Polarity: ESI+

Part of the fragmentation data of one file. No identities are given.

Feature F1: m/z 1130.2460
peak 175.0397 2
peak 203.0352 4
peak 245.0459 1
peak 267.0658 3
peak 285.0721 1
peak 291.0660 1
peak 295.0621 15
peak 301.0732 2
peak 309.0772 2
peak 313.0730 30
peak 319.0625 4
peak 321.0778 2
peak 323.0578 6
peak 337.0734 7
peak 339.0878 3
peak 341.0693 13
peak 355.0854 7
peak 357.0978 4
peak 365.0679 7
peak 383.0764 19
peak 401.0886 61
peak 409.0923 1
peak 423.0707 6
peak 427.1041 22
peak 445.1158 100
peak 467.0986 16
peak 889.2261 7
peak 911.2108 9

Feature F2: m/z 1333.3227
peak 175.0397 2
peak 203.0352 4
peak 245.0459 1
peak 267.0658 3
peak 285.0721 1
peak 291.0660 1
peak 295.0621 15
peak 301.0732 2
peak 309.0772 2
peak 313.0730 30
peak 319.0625 4
peak 321.0778 2
peak 323.0578 6
peak 337.0734 7
peak 339.0878 3
peak 341.0693 13
peak 355.0854 7
peak 357.0978 4
peak 365.0679 7
peak 383.0764 19
peak 401.0886 61
peak 409.0923 1
peak 423.0707 6
peak 427.1041 22
peak 445.1158 100
peak 467.0986 16
peak 889.2261 7
peak 911.2108 9

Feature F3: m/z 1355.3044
peak 175.0397 2
peak 203.0352 4
peak 245.0459 1
peak 267.0658 3
peak 285.0721 1
peak 291.0660 1
peak 295.0621 15
peak 301.0732 2
peak 309.0772 2
peak 313.0730 30
peak 319.0625 4
peak 321.0778 2
peak 323.0578 6
peak 337.0734 7
peak 339.0878 3
peak 341.0693 13
peak 355.0854 7
peak 357.0978 4
peak 365.0679 7
peak 383.0764 19
peak 401.0886 61
peak 423.0707 6
peak 427.1041 22
peak 445.1158 100
peak 467.0986 16
peak 889.2261 7
peak 911.2108 9
peak 1355.3176 1

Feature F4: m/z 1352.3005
peak 175.0397 2
peak 203.0352 4
peak 245.0459 1
peak 267.0658 3
peak 285.0721 1
peak 291.0660 1
peak 295.0621 15
peak 301.0732 2
peak 309.0772 2
peak 313.0730 30
peak 319.0625 4
peak 321.0778 2
peak 323.0578 6
peak 337.0734 7
peak 339.0878 3
peak 341.0693 13
peak 355.0854 7
peak 357.0978 4
peak 365.0679 7
peak 383.0764 19
peak 401.0886 61
peak 409.0923 1
peak 423.0707 6
peak 427.1041 22
peak 445.1158 100
peak 467.0986 16
peak 889.2261 7
peak 911.2108 9

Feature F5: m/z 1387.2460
peak 175.0397 2
peak 203.0352 4
peak 245.0459 1
peak 267.0658 3
peak 285.0721 1
peak 291.0660 1
peak 295.0621 15
peak 301.0732 2
peak 309.0772 2
peak 313.0730 30
peak 319.0625 4
peak 321.0778 2
peak 323.0578 6
peak 337.0734 7
peak 339.0878 3
peak 341.0693 13
peak 355.0854 7
peak 357.0978 4
peak 365.0679 7
peak 383.0764 19
peak 401.0886 61
peak 423.0707 6
peak 427.1041 22
peak 445.1158 100
peak 467.0986 16
peak 889.2261 7
peak 911.2108 9
peak 1355.3176 1

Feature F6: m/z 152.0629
peak 57.0333 16
peak 57.0714 89
peak 93.0343 39
peak 102.1285 100
peak 121.0291 33
peak 152.0627 24

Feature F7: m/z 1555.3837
peak 84.9604 5
peak 175.0397 2
peak 203.0352 4
peak 245.0459 1
peak 267.0658 3
peak 285.0721 1
peak 291.0660 1
peak 295.0621 15
peak 301.0732 2
peak 309.0772 2
peak 313.0730 30
peak 319.0625 4
peak 321.0778 2
peak 323.0578 6
peak 337.0734 7
peak 339.0878 3
peak 341.0693 13
peak 355.0854 7
peak 357.0978 4
peak 365.0679 7
peak 383.0764 19
peak 401.0886 61
peak 423.0707 6
peak 427.1041 22
peak 445.1158 100
peak 467.0986 16
peak 889.2261 7
peak 911.2108 9

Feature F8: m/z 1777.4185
peak 175.0397 2
peak 203.0352 4
peak 245.0459 1
peak 267.0658 3
peak 285.0721 1
peak 291.0660 1
peak 295.0621 15
peak 301.0732 2
peak 309.0772 2
peak 313.0730 30
peak 319.0625 4
peak 321.0778 2
peak 323.0578 6
peak 337.0734 7
peak 339.0878 3
peak 341.0693 13
peak 355.0854 7
peak 357.0978 4
peak 365.0679 7
peak 383.0764 19
peak 401.0886 61
peak 423.0707 6
peak 427.1041 22
peak 445.1158 100
peak 467.0986 16
peak 889.2261 7
peak 911.2108 9
peak 1355.3176 1

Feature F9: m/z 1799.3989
peak 175.0397 2
peak 203.0352 4
peak 245.0459 1
peak 267.0658 3
peak 285.0721 1
peak 291.0660 1
peak 295.0621 15
peak 301.0732 2
peak 309.0772 2
peak 313.0730 30
peak 319.0625 4
peak 321.0778 2
peak 323.0578 6
peak 337.0734 7
peak 339.0878 3
peak 341.0693 13
peak 355.0854 7
peak 357.0978 4
peak 365.0679 7
peak 383.0764 19
peak 401.0886 61
peak 423.0707 6
peak 427.1041 22
peak 445.1158 100
peak 467.0986 16
peak 889.2261 7
peak 911.2108 9
peak 1355.3176 1

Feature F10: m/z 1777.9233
peak 84.9604 5
peak 175.0397 2
peak 203.0352 4
peak 245.0459 1
peak 267.0658 3
peak 285.0721 1
peak 291.0660 1
peak 295.0621 15
peak 301.0732 2
peak 309.0772 2
peak 313.0730 30
peak 319.0625 4
peak 321.0778 2
peak 323.0578 6
peak 337.0734 7
peak 339.0878 3
peak 341.0693 13
peak 355.0854 7
peak 357.0978 4
peak 365.0679 7
peak 383.0764 19
peak 401.0886 61
peak 423.0707 6
peak 427.1041 22
peak 445.1158 100
peak 467.0986 16
peak 889.2261 7
peak 911.2108 9

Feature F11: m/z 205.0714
peak 57.0714 5
peak 84.9604 100
peak 89.0603 10
peak 93.0343 2
peak 102.1285 6
peak 121.0291 2
peak 133.0869 2
peak 152.0627 1
peak 165.0707 10
peak 166.0186 1
peak 175.0397 33
peak 180.0176 20
peak 203.0352 84

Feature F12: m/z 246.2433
peak 57.0333 1
peak 57.0714 7
peak 89.0603 11
peak 93.0343 3
peak 121.0291 2
peak 133.0869 3
peak 152.0627 2
peak 165.0707 12
peak 175.0397 35
peak 176.0540 4
peak 189.0685 1
peak 203.0352 100
peak 204.0392 8
peak 210.0797 2
peak 211.0756 2
peak 219.0294 11
peak 239.0708 9

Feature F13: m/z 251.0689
peak 57.0333 1
peak 57.0714 7
peak 89.0603 11
peak 93.0343 3
peak 102.1285 7
peak 121.0291 2
peak 133.0869 3
peak 152.0627 2
peak 165.0707 12
peak 166.0186 1
peak 175.0397 39
peak 180.0176 24
peak 189.0685 1
peak 203.0352 100
peak 204.0392 8
peak 210.0797 2
peak 211.0756 2
peak 219.0294 11
peak 239.0708 9
peak 245.0459 32
peak 246.0515 1
peak 249.0557 3
peak 251.0725 2

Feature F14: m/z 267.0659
peak 57.0333 1
peak 57.0714 7
peak 93.0343 3
peak 102.1285 7
peak 121.0291 2
peak 133.0869 3
peak 152.0627 2
peak 165.0707 12
peak 166.0186 1
peak 175.0397 39
peak 180.0176 24
peak 189.0685 1
peak 203.0352 100
peak 204.0392 8
peak 210.0797 2
peak 211.0756 2
peak 219.0294 11
peak 239.0708 9
peak 245.0459 32
peak 246.0515 1
peak 249.0557 3
peak 251.0725 2
peak 253.0518 7
peak 257.0494 13
peak 267.0658 76

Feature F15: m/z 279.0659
peak 57.0714 5
peak 84.9604 100
peak 89.0603 10
peak 93.0343 2
peak 102.1285 6
peak 121.0291 2
peak 133.0869 2
peak 152.0627 1
peak 165.0707 10
peak 175.0397 33
peak 180.0176 20
peak 184.0746 9
peak 203.0352 84
peak 204.0392 7
peak 211.0756 2
peak 219.0294 9
peak 239.0708 8
peak 245.0459 27
peak 246.0515 1
peak 249.0557 2
peak 251.0725 2
peak 253.0518 5
peak 257.0494 11
peak 267.0658 64
peak 271.0605 15
peak 272.0635 1
peak 277.0526 5
peak 279.0662 20

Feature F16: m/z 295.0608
peak 57.0714 2
peak 93.0343 1
peak 102.1285 2
peak 121.0291 1
peak 152.0627 1
peak 165.0707 4
peak 175.0397 12
peak 180.0176 7
peak 203.0352 30
peak 204.0392 2
peak 210.0797 1
peak 211.0756 1
peak 219.0294 3
peak 239.0708 3
peak 245.0459 10
peak 249.0557 1
peak 251.0725 1
peak 253.0518 2
peak 257.0494 4
peak 267.0658 23
peak 271.0605 5
peak 277.0526 2
peak 279.0662 7
peak 281.0757 7
peak 285.0721 10
peak 291.0660 8
peak 293.0818 6
peak 295.0621 100

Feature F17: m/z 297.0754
peak 57.0714 2
peak 102.1285 2
peak 165.0707 4
peak 175.0397 12
peak 180.0176 7
peak 203.0352 30
peak 204.0392 2
peak 219.0294 3
peak 239.0708 3
peak 245.0459 10
peak 253.0518 2
peak 257.0494 4
peak 267.0658 23
peak 271.0605 5
peak 277.0526 2
peak 279.0662 7
peak 281.0757 7
peak 285.0721 10
peak 291.0660 8
peak 293.0818 6
peak 295.0621 100

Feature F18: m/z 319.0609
peak 102.1285 1
peak 165.0707 2
peak 175.0397 6
peak 180.0176 3
peak 203.0352 15
peak 204.0392 1
peak 219.0294 2
peak 239.0708 1
peak 245.0459 5
peak 253.0518 1
peak 257.0494 2
peak 267.0658 11
peak 271.0605 3
peak 279.0662 3
peak 281.0757 3
peak 285.0721 5
peak 291.0660 4
peak 293.0818 3
peak 295.0621 49
peak 301.0732 7
peak 305.0482 3
peak 309.0772 7
peak 311.0890 2
peak 313.0730 100
peak 319.0625 12

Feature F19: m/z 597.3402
peak 70.0658 1
peak 80.9486 100
peak 82.9456 20
peak 84.0816 1
peak 84.9605 1
peak 96.9226 32
peak 98.9199 7
peak 112.8963 2
peak 120.0044 3
peak 150.0149 5
peak 177.0266 3
peak 216.9246 52
peak 218.9218 12
peak 232.8985 14
peak 234.8959 1
peak 352.9006 4

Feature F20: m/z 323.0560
peak 102.1285 1
peak 165.0707 2
peak 175.0397 6
peak 180.0176 3
peak 203.0352 15
peak 204.0392 1
peak 219.0294 2
peak 239.0708 1
peak 245.0459 5
peak 253.0518 1
peak 257.0494 2
peak 267.0658 11
peak 271.0605 3
peak 279.0662 3
peak 281.0757 3
peak 285.0721 5
peak 291.0660 4
peak 293.0818 3
peak 295.0621 49
peak 301.0732 7
peak 305.0482 3
peak 309.0772 7
peak 311.0890 2
peak 313.0730 100
peak 319.0625 12
peak 321.0778 8
peak 323.0578 21

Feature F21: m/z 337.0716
peak 165.0707 2
peak 175.0397 6
peak 180.0176 3
peak 203.0352 15
peak 204.0392 1
peak 219.0294 2
peak 239.0708 1
peak 245.0459 5
peak 257.0494 2
peak 267.0658 11
peak 271.0605 3
peak 279.0662 3
peak 281.0757 3
peak 285.0721 5
peak 291.0660 4
peak 293.0818 3
peak 295.0621 49
peak 301.0732 7
peak 305.0482 3
peak 309.0772 7
peak 311.0890 2
peak 313.0730 100
peak 319.0625 12
peak 321.0778 8
peak 323.0578 21
peak 327.0804 2
peak 335.0294 2
peak 337.0734 23

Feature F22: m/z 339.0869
peak 165.0707 2
peak 175.0397 6
peak 180.0176 3
peak 203.0352 15
peak 219.0294 2
peak 239.0708 1
peak 245.0459 5
peak 257.0494 2
peak 267.0658 11
peak 271.0605 3
peak 279.0662 3
peak 281.0757 3
peak 285.0721 5
peak 291.0660 4
peak 293.0818 3
peak 295.0621 49
peak 301.0732 7
peak 305.0482 3
peak 309.0772 7
peak 311.0890 2
peak 313.0730 100
peak 319.0625 12
peak 321.0778 8
peak 323.0578 21
peak 327.0804 2
peak 335.0294 2
peak 337.0734 23
peak 339.0878 8

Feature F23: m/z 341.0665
peak 165.0707 2
peak 175.0397 6
peak 180.0176 3
peak 203.0352 15
peak 219.0294 2
peak 245.0459 5
peak 257.0494 2
peak 267.0658 11
peak 271.0605 3
peak 279.0662 3
peak 281.0757 3
peak 285.0721 5
peak 291.0660 4
peak 293.0818 3
peak 295.0621 49
peak 301.0732 7
peak 305.0482 3
peak 309.0772 7
peak 311.0890 2
peak 313.0730 100
peak 319.0625 12
peak 321.0778 8
peak 323.0578 21
peak 327.0804 2
peak 335.0294 2
peak 337.0734 23
peak 339.0878 8
peak 341.0693 45

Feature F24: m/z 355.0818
peak 165.0707 2
peak 175.0397 6
peak 180.0176 3
peak 203.0352 15
peak 219.0294 2
peak 245.0459 5
peak 257.0494 2
peak 267.0658 11
peak 271.0605 3
peak 279.0662 3
peak 281.0757 3
peak 285.0721 5
peak 291.0660 4
peak 293.0818 3
peak 295.0621 49
peak 301.0732 7
peak 305.0482 3
peak 309.0772 7
peak 311.0890 2
peak 313.0730 100
peak 319.0625 12
peak 321.0778 8
peak 323.0578 21
peak 327.0804 2
peak 337.0734 23
peak 339.0878 8
peak 341.0693 45
peak 355.0854 22

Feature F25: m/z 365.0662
peak 175.0397 6
peak 180.0176 3
peak 203.0352 15
peak 245.0459 5
peak 257.0494 2
peak 267.0658 11
peak 271.0605 3
peak 279.0662 3
peak 281.0757 3
peak 285.0721 5
peak 291.0660 4
peak 293.0818 3
peak 295.0621 49
peak 301.0732 7
peak 305.0482 3
peak 309.0772 7
peak 311.0890 2
peak 313.0730 100
peak 319.0625 12
peak 321.0778 8
peak 323.0578 21
peak 327.0804 2
peak 337.0734 23
peak 339.0878 8
peak 341.0693 45
peak 355.0854 22
peak 357.0978 12
peak 365.0679 22

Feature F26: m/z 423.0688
peak 175.0400 3
peak 180.0174 2
peak 203.0351 7
peak 245.0460 3
peak 267.0657 5
peak 279.0662 2
peak 285.0719 3
peak 291.0657 2
peak 293.0816 1
peak 295.0621 26
peak 301.0732 3
peak 305.0476 1
peak 309.0775 4
peak 313.0730 52
peak 319.0624 6
peak 321.0775 4
peak 323.0580 11
peak 337.0736 12
peak 339.0882 4
peak 341.0692 24
peak 355.0854 12
peak 357.0981 6
peak 365.0680 11
peak 377.0371 2
peak 383.0764 31
peak 401.0886 100
peak 409.0924 2
peak 423.0707 11

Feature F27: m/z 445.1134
peak 175.0397 2
peak 180.0176 1
peak 203.0352 4
peak 245.0459 1
peak 267.0658 3
peak 279.0662 1
peak 285.0721 1
peak 291.0660 1
peak 295.0621 15
peak 301.0732 2
peak 309.0772 2
peak 313.0730 30
peak 319.0625 4
peak 321.0778 2
peak 323.0578 6
peak 337.0734 7
peak 339.0878 3
peak 341.0693 13
peak 355.0854 7
peak 357.0978 4
peak 365.0679 7
peak 383.0764 19
peak 401.0886 61
peak 409.0923 1
peak 423.0707 6
peak 427.1041 22
peak 443.0999 1
peak 445.1158 100

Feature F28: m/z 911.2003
peak 175.0397 2
peak 203.0352 4
peak 245.0459 1
peak 267.0658 3
peak 285.0721 1
peak 291.0660 1
peak 295.0621 15
peak 301.0732 2
peak 309.0772 2
peak 313.0730 30
peak 319.0625 4
peak 321.0778 2
peak 323.0578 6
peak 337.0734 7
peak 339.0878 3
peak 341.0693 13
peak 355.0854 7
peak 357.0978 4
peak 365.0679 7
peak 383.0764 19
peak 401.0886 61
peak 409.0923 1
peak 423.0707 6
peak 427.1041 22
peak 445.1158 100
peak 467.0986 16
peak 889.2261 7
peak 911.2108 9

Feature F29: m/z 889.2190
peak 175.0397 2
peak 203.0352 4
peak 245.0459 1
peak 267.0658 3
peak 285.0721 1
peak 291.0660 1
peak 295.0621 15
peak 301.0732 2
peak 309.0772 2
peak 313.0730 30
peak 319.0625 4
peak 321.0778 2
peak 323.0578 6
peak 337.0734 7
peak 339.0878 3
peak 341.0693 13
peak 355.0854 7
peak 357.0978 4
peak 365.0679 7
peak 383.0764 19
peak 401.0886 61
peak 409.0923 1
peak 423.0707 6
peak 427.1041 22
peak 443.0999 1
peak 445.1158 100
peak 467.0986 16
peak 889.2261 7

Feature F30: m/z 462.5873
peak 175.0397 2
peak 180.0176 1
peak 203.0352 4
peak 245.0459 1
peak 267.0658 3
peak 279.0662 1
peak 285.0721 1
peak 291.0660 1
peak 295.0621 15
peak 301.0732 2
peak 309.0772 2
peak 313.0730 30
peak 319.0625 4
peak 321.0778 2
peak 323.0578 6
peak 337.0734 7
peak 339.0878 3
peak 341.0693 13
peak 355.0854 7
peak 357.0978 4
peak 365.0679 7
peak 383.0764 19
peak 401.0886 61
peak 409.0923 1
peak 423.0707 6
peak 427.1041 22
peak 443.0999 1
peak 445.1158 100

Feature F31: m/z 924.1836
peak 84.9605 21
peak 175.0395 5
peak 180.0173 5
peak 203.0353 14
peak 245.0457 4
peak 267.0656 10
peak 271.0602 3
peak 279.0659 3
peak 285.0701 5
peak 291.0666 4
peak 295.0620 49
peak 301.0732 7
peak 305.0494 3
peak 309.0774 7
peak 313.0729 100
peak 319.0623 13
peak 321.0783 8
peak 323.0577 22
peak 337.0734 23
peak 339.0881 8
peak 341.0694 45
peak 355.0853 23
peak 357.0987 10
peak 365.0681 21
peak 377.0378 3
peak 423.0708 23
peak 467.0988 57
peak 911.2112 30

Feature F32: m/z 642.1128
peak 175.0397 2
peak 180.0176 1
peak 203.0352 4
peak 245.0459 1
peak 267.0658 3
peak 285.0721 1
peak 291.0660 1
peak 295.0621 15
peak 301.0732 2
peak 309.0772 2
peak 313.0730 30
peak 319.0625 4
peak 321.0778 2
peak 323.0578 6
peak 337.0734 7
peak 339.0878 3
peak 341.0693 13
peak 355.0854 7
peak 357.0978 4
peak 365.0679 7
peak 383.0764 19
peak 401.0886 61
peak 409.0923 1
peak 423.0707 6
peak 427.1041 22
peak 443.0999 1
peak 445.1158 100
peak 467.0986 16

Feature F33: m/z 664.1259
peak 175.0397 2
peak 180.0176 1
peak 203.0352 4
peak 245.0459 1
peak 267.0658 3
peak 285.0721 1
peak 291.0660 1
peak 295.0621 15
peak 301.0732 2
peak 309.0772 2
peak 313.0730 30
peak 319.0625 4
peak 321.0778 2
peak 323.0578 6
peak 337.0734 7
peak 339.0878 3
peak 341.0693 13
peak 355.0854 7
peak 357.0978 4
peak 365.0679 7
peak 383.0764 19
peak 401.0886 61
peak 409.0923 1
peak 423.0707 6
peak 427.1041 22
peak 443.0999 1
peak 445.1158 100
peak 467.0986 16

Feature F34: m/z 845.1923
peak 175.0397 2
peak 180.0176 1
peak 203.0352 4
peak 245.0459 1
peak 267.0658 3
peak 285.0721 1
peak 291.0660 1
peak 295.0621 15
peak 301.0732 2
peak 309.0772 2
peak 313.0730 30
peak 319.0625 4
peak 321.0778 2
peak 323.0578 6
peak 337.0734 7
peak 339.0878 3
peak 341.0693 13
peak 355.0854 7
peak 357.0978 4
peak 365.0679 7
peak 383.0764 19
peak 401.0886 61
peak 409.0923 1
peak 423.0707 6
peak 427.1041 22
peak 443.0999 1
peak 445.1158 100
peak 467.0986 16

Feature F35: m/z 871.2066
peak 175.0397 2
peak 180.0176 1
peak 203.0352 4
peak 245.0459 1
peak 267.0658 3
peak 285.0721 1
peak 291.0660 1
peak 295.0621 15
peak 301.0732 2
peak 309.0772 2
peak 313.0730 30
peak 319.0625 4
peak 321.0778 2
peak 323.0578 6
peak 337.0734 7
peak 339.0878 3
peak 341.0693 13
peak 355.0854 7
peak 357.0978 4
peak 365.0679 7
peak 383.0764 19
peak 401.0886 61
peak 409.0923 1
peak 423.0707 6
peak 427.1041 22
peak 443.0999 1
peak 445.1158 100
peak 467.0986 16

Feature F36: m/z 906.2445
peak 175.0397 2
peak 203.0352 4
peak 245.0459 1
peak 267.0658 3
peak 285.0721 1
peak 291.0660 1
peak 295.0621 15
peak 301.0732 2
peak 309.0772 2
peak 313.0730 30
peak 319.0625 4
peak 321.0778 2
peak 323.0578 6
peak 337.0734 7
peak 339.0878 3
peak 341.0693 13
peak 355.0854 7
peak 357.0978 4
peak 365.0679 7
peak 383.0764 19
peak 401.0886 61
peak 409.0923 1
peak 423.0707 6
peak 427.1041 22
peak 443.0999 1
peak 445.1158 100
peak 467.0986 16
peak 889.2261 7

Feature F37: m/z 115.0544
peak 57.0340 10
peak 57.0714 83
peak 93.0344 29
peak 102.1284 100

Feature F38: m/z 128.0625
peak 57.0340 10
peak 57.0714 83
peak 102.1284 100
peak 121.0292 27

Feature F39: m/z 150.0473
peak 57.0340 10
peak 57.0714 83
peak 93.0344 29
peak 102.1284 100
peak 121.0292 27
peak 133.0864 44

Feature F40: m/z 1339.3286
peak 84.9604 6
peak 175.0400 2
peak 203.0351 5
peak 245.0460 2
peak 267.0657 3
peak 285.0719 2
peak 291.0657 1
peak 295.0621 16
peak 301.0732 2
peak 309.0775 2
peak 313.0730 32
peak 319.0624 4
peak 321.0775 2
peak 323.0580 7
peak 337.0736 7
peak 339.0882 3
peak 341.0692 14
peak 355.0854 7
peak 357.0981 4
peak 365.0680 7
peak 383.0764 19
peak 401.0886 61
peak 423.0707 7
peak 427.1040 21
peak 445.1158 100
peak 467.0987 17
peak 889.2271 6
peak 911.2115 10

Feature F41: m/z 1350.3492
peak 175.0400 2
peak 180.0174 1
peak 203.0351 5
peak 245.0460 2
peak 267.0657 3
peak 285.0719 2
peak 291.0657 1
peak 295.0621 16
peak 301.0732 2
peak 309.0775 2
peak 313.0730 32
peak 319.0624 4
peak 321.0775 2
peak 323.0580 7
peak 337.0736 7
peak 339.0882 3
peak 341.0692 14
peak 355.0854 7
peak 357.0981 4
peak 365.0680 7
peak 383.0764 19
peak 401.0886 61
peak 423.0707 7
peak 427.1040 21
peak 445.1158 100
peak 467.0987 17
peak 889.2271 6
peak 911.2115 10

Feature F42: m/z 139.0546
peak 57.0340 10
peak 57.0714 83
peak 93.0344 29
peak 102.1284 100
peak 121.0292 27

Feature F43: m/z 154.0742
peak 57.0714 5
peak 84.9604 100
peak 93.0344 2
peak 102.1284 6
peak 121.0292 2
peak 133.0864 3
peak 152.0625 2

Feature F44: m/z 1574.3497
peak 175.0400 2
peak 203.0351 5
peak 245.0460 2
peak 267.0657 3
peak 285.0719 2
peak 291.0657 1
peak 295.0621 16
peak 301.0732 2
peak 309.0775 2
peak 313.0730 32
peak 319.0624 4
peak 321.0775 2
peak 323.0580 7
peak 337.0736 7
peak 339.0882 3
peak 341.0692 14
peak 355.0854 7
peak 357.0981 4
peak 365.0680 7
peak 383.0764 19
peak 401.0886 61
peak 423.0707 7
peak 427.1040 21
peak 445.1158 100
peak 467.0987 17
peak 889.2271 6
peak 911.2115 10
peak 1355.3196 1

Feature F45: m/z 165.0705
peak 57.0340 7
peak 57.0714 55
peak 93.0344 19
peak 102.1284 66
peak 121.0292 18
peak 152.0625 17
peak 161.0109 10
peak 163.0474 5
peak 165.0704 100

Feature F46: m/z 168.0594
peak 57.0340 7
peak 57.0714 55
peak 93.0344 19
peak 102.1284 66
peak 121.0292 18
peak 133.0864 29
peak 152.0625 17
peak 161.0109 10
peak 163.0474 5
peak 165.0704 100
peak 166.0741 3

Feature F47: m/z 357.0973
peak 165.0707 2
peak 175.0397 6
peak 180.0176 3
peak 203.0352 15
peak 245.0459 5
peak 257.0494 2
peak 267.0658 11
peak 271.0605 3
peak 279.0662 3
peak 281.0757 3
peak 285.0721 5
peak 291.0660 4
peak 293.0818 3
peak 295.0621 49
peak 301.0732 7
peak 305.0482 3
peak 309.0772 7
peak 311.0890 2
peak 313.0730 100
peak 319.0625 12
peak 321.0778 8
peak 323.0578 21
peak 327.0804 2
peak 337.0734 23
peak 339.0878 8
peak 341.0693 45
peak 355.0854 22
peak 357.0978 12

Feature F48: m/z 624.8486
peak 90.9770 100
peak 106.9513 11
peak 122.9253 2
peak 150.0149 1
peak 158.9652 28
peak 174.9395 2
peak 216.9246 13
peak 218.9218 3
peak 219.0841 1
peak 226.9533 46
peak 232.8985 3
peak 242.9272 7

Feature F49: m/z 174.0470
peak 57.0714 5
peak 84.9604 100
peak 89.0601 8
peak 93.0344 2
peak 102.1284 6
peak 121.0292 2
peak 133.0864 3
peak 152.0625 2
peak 161.0109 1
peak 165.0704 10

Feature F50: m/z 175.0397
peak 57.0714 5
peak 84.9604 100
peak 89.0601 8
peak 102.1284 6
peak 121.0292 2
peak 133.0864 3
peak 152.0625 2
peak 161.0109 1
peak 165.0704 10
peak 175.0400 26

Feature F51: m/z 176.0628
peak 57.0340 7
peak 57.0714 55
peak 93.0344 19
peak 102.1284 66
peak 121.0292 18
peak 152.0625 17
peak 161.0109 10
peak 163.0474 3
peak 164.0592 2
peak 165.0704 100
peak 166.0741 3
